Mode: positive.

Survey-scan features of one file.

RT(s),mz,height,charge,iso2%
319,1038.170,1.0e2,-,-
319,522.245,7.3e1,1,-
320,463.121,2.4e2,1,-
320,214.179,1.4e2,-,-
321,845.207,9.2e1,-,-
322,191.141,1.3e2,-,-
322,133.103,7.8e1,-,-
330,831.227,5.0e2,-,-
332,493.130,5.6e2,1,-
332,331.078,8.1e1,1,-
332,746.192,7.7e1,-,-
332,689.201,7.2e2,1,12
334,801.224,7.9e1,-,-
336,158.965,1.2e2,-,-
338,659.197,1.2e2,-,-
339,719.213,1.1e2,-,-
340,801.218,5.6e2,1,16
343,659.154,1.3e2,-,-
343,689.202,9.5e2,1,10
346,771.212,1.2e2,-,-
348,411.035,4.0e2,-,-
348,331.081,8.0e1,-,-
349,579.129,2.0e2,1,-
356,237.958,6.5e1,-,-
357,358.143,8.0e1,-,-
363,699.182,1.5e2,-,-
364,775.210,1.0e2,-,-
365,775.196,8.1e1,-,-
366,659.194,1.2e2,1,-
367,671.193,8.3e1,1,-
368,689.198,2.7e2,1,-
369,689.205,3.1e2,1,-
370,128.953,7.4e1,-,-
378,689.202,1.5e2,1,-
380,430.129,6.9e1,-,-
381,669.177,6.4e1,1,-
407,111.019,8.3e1,-,-
413,128.952,6.6e1,-,-
422,497.139,8.8e1,-,-
425,130.968,7.4e1,-,-
426,331.077,8.0e2,-,-
426,332.085,1.9e2,1,-
427,527.151,5.8e2,1,8
429,681.416,1.9e2,1,-
429,367.185,9.0e1,-,-
429,360.277,7.1e1,-,-
429,679.433,1.1e2,1,-
429,213.150,8.9e1,-,-
430,710.363,1.3e3,1,24
430,275.192,1.1e3,-,-
430,293.206,8.3e2,1,-
430,351.211,6.1e2,-,-
430,713.371,4.2e2,1,41
430,195.136,3.4e2,1,-
430,276.206,2.9e2,-,-
430,364.134,2.4e2,1,-
430,383.151,1.6e2,1,63
430,505.348,1.5e2,1,8
430,149.132,1.4e2,-,-
430,257.189,9.8e1,-,-
430,621.431,9.3e1,-,-
430,603.422,8.8e1,-,-
430,235.171,7.5e1,-,-
430,177.129,7.5e1,-,-
430,1091.501,6.7e1,1,-
430,307.087,6.3e1,-,-
430,681.409,1.8e2,1,-
430,266.061,1.2e2,-,-
430,708.371,9.7e1,1,-
430,716.364,8.1e1,-,-
430,487.338,7.7e1,-,-
430,311.220,7.1e1,-,-
432,497.141,6.8e1,-,-
437,113.965,7.2e1,-,-
439,527.151,3.2e2,1,-
439,158.962,1.5e2,-,-
439,111.019,8.7e1,-,-
441,130.965,6.6e1,-,-
446,128.952,6.3e1,-,-
447,130.969,6.4e1,-,-
453,612.294,6.4e1,-,-
453,267.066,6.9e1,-,-
454,354.239,1.1e2,-,-
454,387.166,8.9e1,-,-
454,683.473,8.6e1,-,-
454,1097.536,7.6e1,-,-
455,714.394,1.2e3,1,25
455,295.224,7.2e2,-,-
455,353.229,4.9e2,-,-
455,277.214,4.8e2,-,-
455,195.136,4.3e2,1,-
455,717.405,3.8e2,1,45
455,149.132,1.8e2,-,-
455,685.446,1.6e2,-,-
455,307.087,1.6e2,-,-
455,507.365,1.5e2,1,-
455,385.166,1.5e2,-,-
455,266.061,1.2e2,-,-
455,213.150,1.2e2,-,-
455,177.127,8.7e1,-,-
455,712.406,8.3e1,1,-
455,159.117,7.6e1,-,-
455,489.359,6.6e1,-,-
455,296.231,1.6e2,-,-
455,366.149,1.1e2,-,-
455,683.463,8.9e1,1,-
455,369.199,6.5e1,-,-
456,296.234,1.5e2,-,-
460,601.323,8.5e1,1,-
460,598.312,2.8e2,1,-
460,599.321,1.9e2,-,-
461,179.141,4.5e2,1,-
461,197.152,1.4e2,-,-
461,279.092,1.3e2,1,-
461,453.274,6.4e1,-,-
462,161.130,3.4e2,-,-
462,482.230,3.2e2,-,-
462,483.234,1.8e2,1,39
462,271.083,9.1e1,-,-
462,271.087,9.1e1,-,-
463,269.084,1.1e2,-,-
463,238.067,1.4e2,-,-
469,128.953,6.3e1,-,-
476,549.302,1.1e2,1,-
489,130.968,6.4e1,-,-
495,130.968,7.0e1,-,-
501,128.953,6.9e1,-,-
541,432.236,2.0e2,-,-
541,409.164,8.5e1,1,-
542,387.177,6.2e2,1,-
542,105.071,9.1e1,-,-
542,404.207,7.4e1,-,-
542,121.065,6.9e1,-,-
545,418.222,1.3e2,-,-
550,409.166,7.1e1,-,-
598,112.016,6.4e1,-,-
605,158.962,1.0e2,-,-
610,367.150,7.1e1,-,-
610,367.145,6.6e1,-,-
611,497.306,1.0e2,-,-
611,694.394,1.1e2,-,-
612,699.347,9.8e1,-,-
616,390.320,6.6e1,-,-
616,497.311,8.9e1,-,-
618,476.274,1.2e2,-,-
624,158.964,9.3e1,-,-
626,520.278,9.0e1,-,-
626,404.339,9.2e1,-,-
627,695.401,9.8e1,-,-
627,705.329,8.0e1,1,-
627,730.279,2.3e2,1,-
627,497.305,1.1e2,-,-
628,367.147,1.1e2,-,-
628,700.351,9.6e1,-,-
628,353.266,5.6e2,1,5
628,694.398,2.8e2,-,-
629,699.351,2.6e2,1,-
629,659.352,1.3e2,1,-
629,335.257,1.1e2,-,-
629,261.221,1.1e2,-,-
632,477.276,6.9e1,-,-
634,476.274,2.4e2,-,-
635,700.353,6.6e1,-,-
635,367.147,6.3e1,-,-
635,731.293,8.1e1,-,-
636,518.320,5.9e2,-,-
638,520.279,9.7e1,-,-
638,519.323,2.0e2,-,-
641,158.962,8.6e1,-,-
645,354.271,7.2e1,-,-
645,476.274,1.4e2,-,-
650,476.278,1.5e2,-,-
657,277.215,2.8e2,-,-
659,278.219,6.7e1,-,-
665,479.296,1.2e2,-,-
672,579.275,1.3e2,1,-
675,522.293,2.0e2,-,-
677,333.242,2.1e2,1,-
682,478.288,9.4e2,1,-
684,520.332,1.7e3,1,-
684,522.303,2.5e2,-,-
686,579.282,1.5e2,-,-
687,335.258,1.7e2,-,-
689,532.348,9.0e1,1,-
689,497.312,7.8e1,-,-
690,353.267,3.8e2,-,-
691,560.376,9.8e1,-,-
691,537.300,1.7e2,1,-
691,354.272,8.9e1,-,-
692,546.361,8.4e1,1,-
692,261.224,8.3e1,-,-
692,337.271,9.4e1,-,-
693,337.276,9.0e1,-,-
695,532.341,6.5e1,-,-
696,487.244,1.3e2,1,-
697,579.285,7.4e1,-,-
697,333.242,7.1e1,-,-
701,158.962,6.9e1,-,-
702,279.233,1.5e2,-,-
702,579.279,8.3e1,-,-
703,279.229,1.5e2,-,-
704,522.280,1.1e2,-,-
709,337.274,8.6e1,-,-
713,522.276,8.6e1,-,-
719,445.313,6.4e1,-,-
720,380.337,9.4e1,-,-
720,335.267,2.2e2,-,-
720,401.286,1.0e2,-,-
720,484.380,7.4e1,-,-
720,366.319,6.3e1,-,-
721,424.357,8.8e1,1,-
721,440.353,7.6e1,-,-
721,410.344,6.5e1,-,-
721,357.264,8.6e1,-,-
723,454.292,3.4e2,-,-
723,379.307,7.8e1,-,-
724,336.291,7.5e1,-,-
725,410.348,6.4e1,-,-
726,445.316,7.0e1,1,-
727,496.334,9.3e2,-,-
728,579.289,6.3e1,-,-
729,497.338,2.6e2,-,-
729,379.302,7.4e1,-,-
730,440.357,7.9e1,-,-
730,357.260,7.7e1,-,-
730,366.320,6.4e1,-,-
733,523.356,6.7e1,-,-
734,455.293,9.2e1,-,-
747,480.309,6.9e1,1,-
748,522.351,2.3e2,1,-
749,523.351,7.8e1,-,-
768,337.277,1.1e2,-,-
778,711.469,6.3e1,-,-
784,711.459,9.6e1,1,-
784,895.489,6.9e1,1,-
785,873.511,7.8e1,-,-
785,531.403,1.3e2,-,-
785,465.214,8.6e1,-,-
785,549.415,7.6e1,-,-
794,337.273,2.5e2,-,-
798,417.238,1.0e2,-,-
800,337.274,2.6e2,1,-
804,539.189,7.4e1,-,-
805,336.322,6.3e1,-,-
810,139.989,7.8e1,-,-
811,311.257,3.9e2,-,-
811,465.259,1.4e2,-,-
811,447.249,1.1e2,-,-
813,312.260,1.1e2,-,-
813,312.266,9.1e1,-,-
819,505.255,6.7e1,-,-
821,312.263,9.5e1,-,-
821,539.188,8.2e1,-,-
821,465.256,1.4e2,-,-
824,312.258,8.4e1,-,-
826,336.325,1.7e2,-,-
830,417.241,7.9e1,-,-
831,524.371,6.7e1,-,-
832,524.365,7.0e1,-,-
834,337.281,6.7e1,-,-
844,263.235,7.7e1,-,-
845,337.275,9.8e1,-,-
845,263.238,9.0e1,-,-
849,352.322,2.8e2,1,-
850,352.319,2.8e2,1,-
850,335.150,1.8e2,1,42
850,279.230,3.6e2,1,-
850,280.239,8.0e1,-,-
853,271.089,7.9e1,-,-
854,533.405,6.5e1,-,-
855,497.307,1.7e2,1,-
855,385.196,1.0e2,1,-
856,733.443,5.7e2,1,15
856,757.519,8.2e1,-,-
856,531.400,8.4e2,1,-
856,711.461,4.5e2,1,13
856,728.491,2.0e2,-,-
856,384.192,1.9e2,2,-
856,335.259,1.3e2,-,-
856,337.271,8.0e1,-,-
856,433.243,6.4e1,1,-
857,549.412,3.7e2,1,-
857,739.419,1.2e2,2,-
857,271.189,9.0e1,-,-
857,813.396,7.2e1,-,-
858,139.988,8.1e1,-,-
858,634.412,1.0e2,1,-
858,263.235,8.5e1,-,-
858,672.420,6.4e1,-,-
859,600.412,3.0e2,1,9
859,599.405,2.1e2,-,-
859,618.409,6.7e1,1,-
859,633.409,2.2e2,1,18
859,617.412,1.7e2,1,15
859,616.410,1.5e2,-,-
860,615.400,9.3e1,-,-
863,466.268,7.2e1,-,-
864,139.989,9.4e1,-,-
864,311.258,8.9e1,-,-
864,448.253,7.8e1,-,-
865,465.258,2.6e2,-,-
866,539.188,9.4e1,-,-
867,447.248,2.8e2,-,-
872,466.262,7.6e1,-,-
873,311.258,9.2e1,1,-
875,270.094,7.0e1,-,-
877,184.986,6.7e1,-,-
879,256.263,2.8e2,1,-
880,447.252,2.6e2,-,-
881,636.291,8.7e1,-,-
881,367.627,7.6e1,2,-
881,637.299,1.2e3,1,-
881,654.328,2.4e2,1,-
881,737.363,8.7e1,-,-
881,738.374,8.2e1,-,-
882,659.283,1.7e2,-,-
882,682.363,1.5e2,1,-
882,731.428,9.5e1,1,-
882,529.382,8.9e1,1,-
882,448.258,6.8e1,-,-
883,529.389,1.0e2,1,-
883,139.988,8.6e1,-,-
884,726.472,6.4e1,-,-
887,184.988,7.7e1,-,-
889,447.250,2.5e2,-,-
891,539.190,9.2e1,-,-
891,507.262,6.6e1,-,-
892,505.253,1.0e2,-,-
893,282.276,5.1e2,-,-
893,283.285,1.2e2,-,-
895,541.204,8.0e1,1,-
896,541.193,9.6e1,-,-
901,337.167,1.9e2,-,-
901,376.318,9.2e1,-,-
902,505.251,7.0e1,-,-
902,354.336,2.3e2,1,-
903,336.327,1.4e2,-,-
903,339.163,6.4e1,-,-
904,243.886,9.5e1,-,-
906,735.455,7.2e1,-,-
907,186.980,6.4e1,-,-
908,308.296,9.9e1,-,-
908,115.966,6.3e1,-,-
908,313.273,1.8e2,1,-
909,541.194,6.9e1,-,-
910,112.518,9.7e1,-,-
910,100.508,2.4e2,-,-
910,140.997,7.2e1,-,-
911,111.015,8.4e2,-,-
911,139.988,2.2e2,-,-
911,184.986,1.3e2,-,-
911,141.984,1.1e2,-,-
911,113.016,1.1e2,-,-
912,111.521,1.6e2,-,-
913,112.015,4.4e2,-,-
914,140.994,9.0e1,-,-
917,143.962,1.2e2,-,-
918,182.968,7.0e1,-,-
918,141.979,1.2e2,-,-
919,507.267,1.2e2,-,-
919,100.012,6.7e1,-,-
920,182.962,7.4e1,-,-
921,593.272,5.6e2,1,10
921,141.986,8.2e1,-,-
923,140.998,7.7e1,-,-
925,141.984,8.9e1,-,-
927,334.312,9.6e1,-,-
932,140.995,8.5e1,-,-
934,313.269,7.4e1,-,-
938,564.543,6.9e1,-,-
938,600.412,6.4e1,-,-
938,140.997,6.3e1,-,-
939,617.420,7.7e1,1,-
943,141.984,6.9e1,-,-
943,338.339,3.2e2,1,-
943,406.329,2.1e2,1,-
943,384.344,1.1e2,-,-
946,578.556,6.6e1,1,-
946,566.562,7.0e1,-,-
949,576.545,6.7e1,-,-
950,395.218,2.4e2,1,50
951,552.545,6.7e1,-,-
953,538.531,6.3e1,-,-
956,566.557,7.9e1,-,-
957,139.987,7.9e1,-,-
957,564.543,7.7e1,-,-
958,184.987,6.6e1,-,-
959,578.559,6.5e1,-,-
960,284.290,8.7e2,-,-
960,285.297,2.2e2,1,-
961,594.592,6.4e1,-,-
962,594.585,7.0e1,-,-
962,599.402,9.6e1,-,-
962,617.417,8.4e1,1,-
962,606.591,6.7e1,-,-
963,600.411,1.4e2,1,-
964,349.273,9.9e1,-,-
964,389.269,9.7e1,-,-
964,310.284,2.2e3,-,-
964,311.308,1.1e3,1,-
